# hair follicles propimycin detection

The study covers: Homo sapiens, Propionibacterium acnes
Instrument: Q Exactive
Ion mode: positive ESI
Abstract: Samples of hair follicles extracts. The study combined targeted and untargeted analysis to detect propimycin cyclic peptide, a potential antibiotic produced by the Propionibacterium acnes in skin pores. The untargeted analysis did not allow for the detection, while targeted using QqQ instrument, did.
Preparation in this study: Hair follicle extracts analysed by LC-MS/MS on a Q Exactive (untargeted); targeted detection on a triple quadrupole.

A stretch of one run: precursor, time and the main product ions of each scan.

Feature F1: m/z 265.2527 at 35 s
peak_mz  Relative
81.0700  82.9
83.0856  46.8
85.1021  18.2
93.0698  26.4
95.0855  100.0
97.1013  49.6
105.0709  18.1
107.0854  26.1
109.1011  64.9
111.1179  18.8
119.0868  15.8
121.1011  39.1
123.1169  23.4
135.1168  40.8
149.1341  18.3
237.9115  17.0
247.2412  27.9
265.2565  55.8

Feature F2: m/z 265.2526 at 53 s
peak_mz  Relative
81.0701  75.4
83.0857  51.5
85.1019  16.5
93.0701  32.7
95.0855  100.0
97.1012  44.0
107.0856  27.4
109.1012  71.4
111.1180  20.2
121.1010  36.7
123.1166  27.9
133.1028  18.0
135.1169  38.8
147.1185  16.6
149.1324  24.7
231.2143  16.9
237.9088  21.0
247.2418  41.6

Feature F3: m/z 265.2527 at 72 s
peak_mz  Relative
81.0700  78.0
83.0857  47.7
85.1021  19.4
93.0699  26.0
95.0855  100.0
97.1012  44.7
107.0855  25.2
109.1012  53.4
111.1180  19.8
121.1012  38.5
123.1168  25.9
135.1169  34.1
137.1340  17.8
149.1340  20.3
237.9119  17.1
247.2416  30.6
248.2423  16.0
265.2565  56.0

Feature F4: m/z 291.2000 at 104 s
peak_mz  Relative
81.0706  3.1
123.0453  4.9
133.0653  6.3
161.0598  100.0
162.0633  11.4
179.0701  23.3
291.1981  3.1

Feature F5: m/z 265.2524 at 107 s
peak_mz  Relative
81.0700  77.5
83.0856  55.6
84.9606  14.4
85.1013  30.0
93.0708  21.5
95.0855  100.0
97.0654  14.5
97.1012  39.8
107.0855  26.5
109.1012  63.9
111.0818  15.6
111.1181  23.5
121.1012  35.8
123.1169  27.0
135.1169  33.2
149.1346  24.4
247.2417  33.5
249.2240  13.9

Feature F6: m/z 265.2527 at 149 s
peak_mz  Relative
81.0701  63.6
83.0866  51.3
85.0654  10.8
85.1019  12.5
93.0710  29.1
95.0856  100.0
97.0653  10.2
97.1014  51.6
107.0866  27.3
109.1012  68.8
111.1181  11.2
121.1013  43.8
123.1184  31.2
133.1026  11.6
135.1187  42.0
149.1347  26.7
237.9103  10.7
247.2464  10.3

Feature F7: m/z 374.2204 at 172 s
peak_mz  Relative
77.0063  10.3
95.0159  72.5
121.0326  3.8
145.0681  100.0
146.0720  9.8
147.0474  46.4
165.0595  3.4
189.0944  30.0
190.0995  3.5
191.0765  8.4
202.1099  3.2
233.1208  17.1
311.1930  8.2
321.1731  24.9
334.7317  7.2

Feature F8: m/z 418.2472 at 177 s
peak_mz  Relative
77.0056  13.3
95.0160  94.1
121.0315  14.0
145.0680  66.1
146.0725  6.6
147.0473  100.0
148.0506  7.6
149.0253  4.8
165.0579  17.8
189.0941  31.8
190.0979  4.3
191.0736  20.0
233.1238  4.4
235.1005  8.8
365.1994  19.7
366.2086  5.3

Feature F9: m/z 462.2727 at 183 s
peak_mz  Relative
77.0055  9.8
89.0605  6.6
95.0159  68.8
121.0330  11.1
145.0679  25.7
147.0472  100.0
148.0503  7.0
165.0602  13.2
189.0943  13.5
191.0736  22.3
192.0783  4.7
235.1035  6.1
409.2318  7.0

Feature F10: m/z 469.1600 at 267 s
peak_mz  Relative
141.9666  5.4
175.0166  8.0
226.1807  6.4
331.1354  30.9
332.1407  12.0
335.2705  7.4
395.0560  10.3
395.1094  51.0
396.1101  13.3
451.1787  28.4
469.1619  100.0

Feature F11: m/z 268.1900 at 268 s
peak_mz  Relative
81.0700  76.7
83.0857  46.0
93.0700  42.0
95.0855  100.0
97.0649  32.5
97.1011  46.5
107.0855  42.1
109.1012  55.4
119.0855  37.4
121.1012  51.6
123.1167  57.9
135.1167  66.9
149.1327  31.4
202.1068  25.4
233.2303  24.1
250.1775  65.7
251.2045  45.5
268.1876  93.1

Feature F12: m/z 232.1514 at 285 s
peak_mz  Relative
81.0706  5.5
191.1244  15.1
200.1301  100.0
201.1346  3.1
209.1351  18.3

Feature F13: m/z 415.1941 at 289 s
peak_mz  Relative
119.0855  56.2
120.0889  5.5
135.0821  3.7
269.1829  3.7
287.1950  3.7
315.1288  11.2
333.1402  71.7
334.1434  12.8
351.1107  5.2
351.1513  100.0
352.1543  18.6
353.1555  5.9
369.1618  25.3
370.1711  3.4

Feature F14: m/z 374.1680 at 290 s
peak_mz  Relative
83.0865  4.1
101.0047  3.0
142.9503  3.3
243.1765  3.3
256.8557  3.3
292.2055  5.1
293.1843  4.9
311.1931  5.1
315.1353  15.1
333.1399  70.5
334.1515  17.9
351.1517  100.0
352.1618  15.5
369.1683  18.3

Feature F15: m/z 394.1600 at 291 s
peak_mz  Relative
293.1905  4.0
302.1896  4.0
353.1389  4.3
356.1268  5.3
371.1434  100.0
372.1465  27.7
373.1392  49.1
376.2158  4.2
376.2594  76.4
377.2627  34.5
378.2721  4.7

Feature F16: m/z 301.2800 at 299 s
peak_mz  Relative
95.0855  5.0
109.1024  3.7
240.2091  5.1
240.2322  100.0
241.2355  22.1
301.2844  14.2

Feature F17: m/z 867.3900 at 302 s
peak_mz  Relative
84.0816  5.3
437.1935  64.6
438.1972  21.1
453.1669  100.0
454.1703  27.3
455.1788  6.5

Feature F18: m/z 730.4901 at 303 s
peak_mz  Relative
81.0708  3.2
119.0854  20.1
135.0817  3.1
250.2525  16.4
260.2410  3.9
262.2565  3.2
278.2476  6.5
280.2204  3.8
280.2630  100.0
281.2672  21.3
298.2735  22.1
299.2816  4.1
316.2844  25.5
317.2883  6.0
437.1931  18.7
438.1975  4.9
447.3560  4.1
506.3825  6.9

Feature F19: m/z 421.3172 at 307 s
peak_mz  Relative
293.1902  3.5
302.1849  6.5
355.1486  6.6
376.2596  100.0
377.2630  28.2
399.1381  22.6
400.1425  3.8
421.3171  5.1

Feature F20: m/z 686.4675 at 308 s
peak_mz  Relative
119.0855  4.4
224.2374  8.6
236.2373  5.1
254.2477  100.0
255.2510  17.7
272.2582  10.7

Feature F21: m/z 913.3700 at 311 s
peak_mz  Relative
98.9754  7.4
116.9858  7.0
143.0016  18.8
161.0123  17.8
185.0122  16.9
203.0227  8.7
251.0589  10.9
259.0637  4.8
277.0744  15.6
295.0841  5.8
365.0907  6.1
453.1581  14.4
454.1619  4.4
471.1687  27.0
472.1727  6.7
499.1641  100.0
500.1675  33.6
501.1677  3.6

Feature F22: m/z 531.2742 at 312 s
peak_mz  Relative
119.0856  100.0
120.0888  10.2
133.0648  13.5

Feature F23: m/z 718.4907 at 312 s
peak_mz  Relative
122.0812  8.8
268.2633  11.9
286.2738  13.4
304.2842  100.0
305.2874  20.0

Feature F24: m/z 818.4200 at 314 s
peak_mz  Relative
107.0856  4.4
119.0856  100.0
120.0890  9.0
129.0547  3.2
135.0804  30.1
147.0654  3.3
281.1382  5.5
331.1305  5.8
387.1935  5.8
415.2118  20.1
416.2151  6.2

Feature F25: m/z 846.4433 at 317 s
peak_mz  Relative
107.0855  4.7
119.0856  100.0
120.0888  9.3
135.0804  29.4
281.1379  5.7
415.2116  17.3
416.2149  4.8

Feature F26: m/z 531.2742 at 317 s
peak_mz  Relative
119.0856  100.0
120.0889  10.3
133.0648  12.9

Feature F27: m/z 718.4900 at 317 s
peak_mz  Relative
122.0812  3.7
256.2633  13.1
304.2840  100.0
305.2873  20.5

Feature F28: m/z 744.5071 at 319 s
peak_mz  Relative
81.0700  3.2
95.0855  4.9
119.0856  24.2
135.0803  4.4
228.2321  4.0
264.2684  14.3
265.2728  3.5
274.2525  3.4
276.2681  4.3
292.2629  6.0
294.2785  100.0
295.2826  21.1
312.2890  19.0
313.2923  4.3
330.3002  22.1
331.3038  4.9
506.3835  4.8

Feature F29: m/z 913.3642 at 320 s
peak_mz  Relative
98.9763  7.7
116.9859  6.6
143.0015  18.1
161.0122  18.5
185.0121  18.1
203.0226  6.5
251.0588  9.9
259.0633  6.0
277.0743  13.3
295.0844  5.5
365.0906  6.4
437.1951  3.7
453.1579  14.1
454.1613  4.2
471.1684  23.9
472.1720  7.1
499.1636  100.0
500.1672  30.7

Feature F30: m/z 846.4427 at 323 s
peak_mz  Relative
107.0855  4.8
119.0855  100.0
120.0888  8.9
129.0546  3.1
135.0804  28.8
281.1378  5.3
415.2115  15.0
416.2147  4.2

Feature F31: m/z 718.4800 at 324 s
peak_mz  Relative
122.0821  3.9
256.2631  12.6
302.2691  12.9
303.2721  13.0
304.2514  3.4
304.2839  100.0
305.2871  23.5
437.1944  9.8

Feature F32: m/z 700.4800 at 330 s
peak_mz  Relative
119.0870  7.8
238.2565  8.5
250.2572  6.7
268.2635  100.0
269.2667  24.6
286.2747  21.9
288.2931  7.4
437.1968  5.8

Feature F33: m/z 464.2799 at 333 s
peak_mz  Relative
83.0857  4.4
97.1013  13.8
107.0856  4.3
125.0961  14.8
189.1125  4.5
194.0964  4.0
215.1281  100.0
216.1315  13.8
220.1122  4.0
271.1902  64.5
272.1937  10.5
464.2798  94.2

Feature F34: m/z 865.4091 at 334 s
peak_mz  Relative
437.1937  30.3
438.1964  8.2
451.2096  100.0
452.2127  31.1
453.1667  24.9

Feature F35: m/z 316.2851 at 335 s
peak_mz  Relative
75.0636  11.6
81.0702  9.0
83.0865  6.8
86.0601  5.7
88.0758  22.8
95.0856  9.3
97.1014  6.3
106.0863  9.4
109.1013  7.2
134.0812  10.0
252.2685  6.2
256.2633  20.3
268.2632  14.8
280.2630  11.0
282.2789  26.5
298.2736  9.2
300.2893  26.9
316.2896  100.0

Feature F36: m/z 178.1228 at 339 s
peak_mz  Relative
81.0711  2.0
88.0227  5.1
91.0555  11.0
95.0869  3.0
97.9927  5.1
116.0035  5.9
119.0509  43.7
120.0543  4.1
121.0659  1.6
133.0668  6.8
149.0253  1.7
150.0554  4.0
155.9768  1.7
161.0624  32.0
162.0659  1.7
178.1256  100.0

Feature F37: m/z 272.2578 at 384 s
peak_mz  Relative
81.0700  7.9
83.0857  5.8
85.1013  4.6
95.0854  9.8
97.1010  5.2
109.1012  8.5
121.1010  3.8
123.1167  5.9
133.1013  3.5
135.1171  4.3
161.1326  3.4
163.1505  3.1
217.1955  4.6
226.2532  7.2
244.2633  100.0
245.2667  18.3
254.2477  37.1
255.2520  8.0

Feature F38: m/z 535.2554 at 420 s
peak_mz  Relative
264.2687  4.1
329.0887  100.0
330.0919  17.3
347.0995  4.0
535.2552  20.4

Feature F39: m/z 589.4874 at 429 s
peak_mz  Relative
81.0708  39.5
89.0606  36.5
95.0864  38.7
234.1464  100.0
313.2735  48.2
346.2776  32.4
374.3092  27.8
391.3300  62.1
393.2164  38.3

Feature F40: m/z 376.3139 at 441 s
peak_mz  Relative
81.0700  3.3
121.0648  20.4
138.0914  6.3
194.0964  100.0
195.0998  16.9

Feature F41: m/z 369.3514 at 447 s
peak_mz  Relative
81.0700  51.3
83.0856  28.3
95.0855  67.8
97.1012  23.6
105.0698  20.3
107.0855  25.4
109.1012  65.9
119.0855  20.8
121.1011  22.1
123.1167  29.6
133.1011  28.5
135.1168  61.0
147.1168  100.0
149.1326  30.6
161.1325  83.1
175.1481  33.5
215.1795  21.6
243.2103  20.0

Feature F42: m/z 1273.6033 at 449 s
peak_mz  Relative
83.0492  8.3
147.1167  10.5
239.0466  7.6
337.0231  45.9
338.0263  5.0
393.0860  26.7
394.0898  4.0
469.1170  14.9
525.1797  49.1
526.1830  12.1
581.2426  100.0
582.2460  30.3
637.3051  70.2
638.3081  25.0

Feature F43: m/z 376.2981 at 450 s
peak_mz  Relative
121.0646  0.8
171.1378  0.7
194.0964  19.4
195.0998  3.2
376.2994  100.0

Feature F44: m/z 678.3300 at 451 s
peak_mz  Relative
83.0492  10.8
147.1167  14.5
239.0466  8.4
337.0232  49.2
338.0263  6.6
393.0861  27.1
394.0899  5.1
469.1171  15.1
470.1205  3.9
525.1799  50.9
526.1832  15.9
581.2426  100.0
582.2462  36.5
583.2489  4.9
637.3053  57.1
638.3083  24.4
639.3118  3.6

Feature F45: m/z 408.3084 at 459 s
peak_mz  Relative
81.0186  100.0
94.0263  40.3
108.0419  10.4
122.0575  7.4
136.0732  9.5
150.0889  14.7
164.1045  15.9
178.1202  16.1
192.1357  10.6
206.1515  14.6
221.1751  26.3
222.1792  5.1
236.1619  9.5
248.1618  8.6
250.1774  90.3
251.1809  15.7
266.1722  24.5
267.1754  4.6

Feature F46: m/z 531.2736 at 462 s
peak_mz  Relative
107.0492  4.4
119.0856  100.0
120.0888  10.0
133.0648  14.3
250.1776  4.3

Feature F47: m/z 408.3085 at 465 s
peak_mz  Relative
81.0187  100.0
94.0263  39.0
108.0419  9.9
122.0576  7.6
136.0733  11.0
150.0889  15.0
164.1046  16.4
178.1201  17.5
192.1357  12.0
206.1515  14.2
220.1671  4.7
221.1750  27.2
222.1785  4.5
236.1620  9.4
248.1618  5.9
250.1776  77.3
251.1811  13.6
266.1722  11.4

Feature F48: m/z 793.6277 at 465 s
peak_mz  Relative
81.0187  75.5
94.0264  29.1
108.0420  7.9
122.0576  7.6
136.0734  9.5
150.0890  13.4
164.1046  13.0
178.1203  15.3
192.1359  11.2
206.1516  13.8
220.1674  10.7
221.1751  49.2
222.1799  8.6
236.1622  33.6
250.1776  100.0
251.1811  14.6
266.1724  25.9
362.3029  10.8

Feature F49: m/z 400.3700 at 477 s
peak_mz  Relative
81.0711  3.4
95.0867  5.6
109.1012  4.3
116.0706  8.5
311.2937  100.0
312.2971  26.3
352.3935  3.5
382.4045  19.3
383.4081  6.5

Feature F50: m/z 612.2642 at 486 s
peak_mz  Relative
116.0528  69.9
117.0566  3.2
172.1154  100.0
173.1189  9.4
204.0875  9.8
236.0595  17.9
447.3464  3.1

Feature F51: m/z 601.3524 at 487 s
peak_mz  Relative
121.0647  7.1
135.0440  66.2
136.0474  5.5
159.0443  4.8
161.0599  5.2
161.0961  22.0
189.0546  100.0
190.0580  12.9
215.1070  57.6
215.1273  4.7
216.1105  9.4
256.1092  43.6
257.1124  8.4
295.0957  45.7
296.0991  10.5
311.2935  5.1
321.1481  16.0
471.2169  5.5

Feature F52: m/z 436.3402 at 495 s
peak_mz  Relative
81.0187  97.0
94.0263  59.5
108.0420  11.9
136.0733  20.6
150.0890  25.9
164.1046  23.4
178.1205  16.4
192.1360  20.3
206.1518  30.7
220.1674  18.3
234.1827  14.8
248.2019  7.7
249.2055  13.5
264.1934  25.5
276.1928  8.1
278.2086  100.0
279.2121  19.0
294.2037  18.9

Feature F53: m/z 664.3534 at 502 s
peak_mz  Relative
147.1168  12.5
215.1433  7.7
223.0520  34.2
224.0554  4.7
241.0625  5.7
244.9975  6.8
271.2057  8.7
279.1140  16.5
335.1763  8.6
433.1537  17.6
453.1228  15.7
509.1853  31.4
510.1885  11.3
565.2479  13.2
566.2519  4.6
621.3106  100.0
622.3143  43.8
623.3182  6.5

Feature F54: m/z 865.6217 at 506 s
peak_mz  Relative
81.0706  1.2
83.0863  1.1
89.0604  1.7
95.0862  0.7
97.1018  1.1
121.1020  0.6
133.0870  0.7
184.0758  1.9
269.2518  2.0
270.2528  0.6
281.2501  0.6
283.2674  0.7
319.2263  1.0
527.2997  1.3
611.4755  1.4
865.6204  100.0

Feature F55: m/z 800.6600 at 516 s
peak_mz  Relative
184.0733  13.6
219.1745  100.0
220.1779  9.8
281.2471  15.3
282.2506  3.3
283.2627  3.6
309.2780  25.4
310.2812  5.4

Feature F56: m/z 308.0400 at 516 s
peak_mz  Relative
162.0411  5.2
170.0998  11.9
172.1154  7.7
180.0444  22.2
182.0424  5.3
195.9851  6.2
204.0876  88.6
205.0906  9.5
234.0371  7.0
242.9809  15.1
244.9787  4.8
252.0475  5.2
255.9886  11.0
284.0193  16.5
285.0271  100.0
286.0318  12.7
287.0250  34.6
308.0427  11.8

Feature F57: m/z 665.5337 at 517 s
peak_mz  Relative
81.0699  1.1
83.0862  0.5
95.0858  1.0
97.1020  0.6
107.0866  0.5
109.1022  0.6
283.2672  0.7
309.2835  0.7
311.2985  0.8
408.4281  0.7
409.4318  0.5
665.5334  100.0

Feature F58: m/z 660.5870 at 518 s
peak_mz  Relative
81.0700  3.3
95.0856  4.1
255.2317  100.0
256.2350  17.5
269.2472  26.0
270.2504  5.4
283.2627  99.4
284.2660  20.3

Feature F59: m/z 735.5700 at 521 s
peak_mz  Relative
81.0699  0.9
83.0856  0.6
85.1013  0.5
95.0856  1.2
109.1025  0.8
121.1025  1.0
135.1183  0.5
465.3919  1.1
481.3522  0.5
491.4077  0.5
493.4240  1.3
521.4568  0.6
735.5746  100.0

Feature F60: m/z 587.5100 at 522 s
peak_mz  Relative
250.1775  100.0
251.1809  15.0

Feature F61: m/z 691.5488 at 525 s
peak_mz  Relative
81.0708  0.5
95.0864  0.5
264.2729  0.5
278.2882  0.8
280.2634  0.8
691.5485  100.0

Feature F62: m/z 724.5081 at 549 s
peak_mz  Relative
119.0856  100.0
120.0889  10.2

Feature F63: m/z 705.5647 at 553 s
peak_mz  Relative
81.0708  1.0
85.0768  0.9
109.1024  1.0
264.2726  1.2
292.3049  1.3
495.2644  1.8
607.4052  1.1
705.5646  100.0

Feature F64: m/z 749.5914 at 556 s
peak_mz  Relative
81.0699  1.0
85.0769  0.8
89.0603  0.6
95.0854  1.7
97.1018  0.5
109.1022  0.9
121.1025  0.6
135.1185  0.7
250.2566  0.7
264.2721  0.7
451.4587  0.6
749.5907  100.0

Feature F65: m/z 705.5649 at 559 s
peak_mz  Relative
81.0707  0.5
95.0864  0.6
99.0926  0.6
101.0720  0.8
264.2725  0.6
292.3041  0.8
427.2600  1.0
451.4501  1.3
495.2719  0.5
705.5643  100.0

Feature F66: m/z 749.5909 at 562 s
peak_mz  Relative
81.0701  1.5
95.0857  1.8
109.1025  0.9
121.1025  1.1
250.2564  1.1
264.2687  1.3
479.4159  0.7
507.4479  0.9
749.5908  100.0

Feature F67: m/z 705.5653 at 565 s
peak_mz  Relative
81.0708  0.6
95.0866  0.6
264.2727  0.7
292.2993  1.0
479.3957  0.6
495.2743  0.7
705.5641  100.0

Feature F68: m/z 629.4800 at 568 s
peak_mz  Relative
283.2622  3.4
306.1245  6.1
362.1882  18.0
363.1917  4.2
418.2508  41.2
419.2541  11.1
474.3133  100.0
475.3167  34.3
476.3197  3.7
530.3757  43.9
531.3793  18.7
586.4388  38.1
587.4422  17.1

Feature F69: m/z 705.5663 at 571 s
peak_mz  Relative
81.0708  0.7
85.0768  0.7
95.0864  0.9
109.1023  0.7
264.2686  1.2
292.3041  0.8
439.2095  0.7
451.3537  1.2
452.3675  0.8
479.3874  2.5
480.3972  0.9
495.2751  1.0
705.5646  100.0

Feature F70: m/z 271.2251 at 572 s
peak_mz  Relative
81.0701  84.3
83.0857  36.3
85.1013  22.7
95.0856  100.0
97.1014  36.1
107.0868  22.0
109.1013  80.9
111.1181  15.4
121.1012  25.6
123.1169  49.3
133.1027  15.6
135.1170  27.4
137.1342  16.1
147.1188  23.7
149.1326  25.3
161.1348  16.3
163.1507  15.5
217.1954  40.7

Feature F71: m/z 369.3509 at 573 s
peak_mz  Relative
81.0701  62.0
83.0857  33.0
95.0856  72.8
97.1015  24.5
105.0701  23.0
107.0856  25.8
109.1013  68.0
119.0855  25.4
121.1014  25.5
123.1183  25.2
133.1014  28.1
135.1169  82.6
147.1169  100.0
149.1327  34.5
161.1327  78.7
175.1483  36.8
215.1802  23.2
324.3261  62.0

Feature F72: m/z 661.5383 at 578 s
peak_mz  Relative
81.0708  0.9
83.0863  0.8
85.0763  0.6
95.0865  0.9
109.1018  0.7
439.2114  0.9
495.2662  1.9
661.5378  100.0

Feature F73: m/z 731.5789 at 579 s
peak_mz  Relative
81.0709  2.1
95.0856  3.0
109.1024  2.1
250.2571  1.5
255.2326  3.2
269.2474  28.0
270.2549  1.6
283.2628  47.8
284.2665  4.5
297.2784  23.3
298.2860  1.9
311.2934  2.9
497.2794  2.7
731.5808  100.0

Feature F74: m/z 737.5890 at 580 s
peak_mz  Relative
81.0707  1.1
83.0865  0.6
95.0866  1.8
109.1024  1.5
395.3959  0.5
737.5908  100.0

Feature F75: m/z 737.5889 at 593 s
peak_mz  Relative
81.0707  0.9
83.0862  0.5
95.0855  1.1
109.1023  0.8
121.1025  0.8
481.3597  0.8
737.5905  100.0

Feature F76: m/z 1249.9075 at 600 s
peak_mz  Relative
587.4647  10.7
588.4679  3.1
685.4355  100.0
686.4389  45.3
687.4408  4.3
